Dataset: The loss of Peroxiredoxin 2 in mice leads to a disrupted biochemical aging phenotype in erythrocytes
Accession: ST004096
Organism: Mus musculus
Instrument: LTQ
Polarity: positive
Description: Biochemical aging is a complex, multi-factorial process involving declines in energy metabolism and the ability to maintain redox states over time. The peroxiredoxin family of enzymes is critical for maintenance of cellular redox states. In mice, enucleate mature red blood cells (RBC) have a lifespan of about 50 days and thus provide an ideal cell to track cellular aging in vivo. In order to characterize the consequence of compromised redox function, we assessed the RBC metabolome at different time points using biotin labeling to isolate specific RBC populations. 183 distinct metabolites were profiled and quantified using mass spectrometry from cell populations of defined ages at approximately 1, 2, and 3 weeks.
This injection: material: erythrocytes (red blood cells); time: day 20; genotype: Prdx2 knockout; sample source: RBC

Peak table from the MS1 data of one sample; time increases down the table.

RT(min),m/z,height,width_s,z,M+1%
5.23,598.3,1.3e4,4,-,-
5.23,499.2,1.3e4,6,-,-
5.23,134.1,1.2e4,4,-,-
5.24,330.1,3.9e4,2,-,-
5.24,412.6,3.2e4,6,-,-
5.24,836.5,2.6e4,2,1,56
5.24,832.7,2.6e4,5,-,-
5.24,192.2,2.6e4,6,-,-
5.24,804.5,2.4e4,2,-,-
5.24,351.3,2.1e4,16,-,-
5.24,562.5,2.1e4,2,-,-
5.24,827.5,1.8e4,4,-,-
5.24,653.7,1.5e4,2,-,-
5.24,485.3,1.3e4,5,-,-
5.24,586.6,1.3e4,5,-,-
5.25,774.3,6.0e4,2,1,29
5.25,866.9,4.5e4,6,-,-
5.25,365.3,3.7e4,2,-,-
5.25,438.3,3.7e4,9,-,-
5.25,784.2,3.7e4,2,-,-
5.25,437.6,3.1e4,4,-,-
5.25,878.4,2.7e4,5,-,-
5.25,786.7,2.4e4,3,1,51
5.25,604.3,1.3e4,2,-,-
5.25,213.2,6.0e4,6,-,-
5.25,482.1,4.9e4,6,-,-
5.25,776.6,4.5e4,2,-,-
5.25,590.0,4.0e4,2,-,-
5.25,270.0,3.2e4,3,-,-
5.25,782.7,3.0e4,3,-,-
5.25,546.2,2.8e4,5,-,-
5.25,785.7,2.7e4,2,-,-
5.25,132.2,1.8e4,2,-,-
5.25,621.7,1.6e4,3,-,-
5.25,194.1,1.6e4,3,-,-
5.25,588.3,1.4e4,6,-,-
5.25,704.7,1.3e4,3,-,-
5.25,689.0,1.1e4,3,-,-
5.26,862.2,6.0e4,3,-,-
5.26,481.9,4.6e4,5,-,-
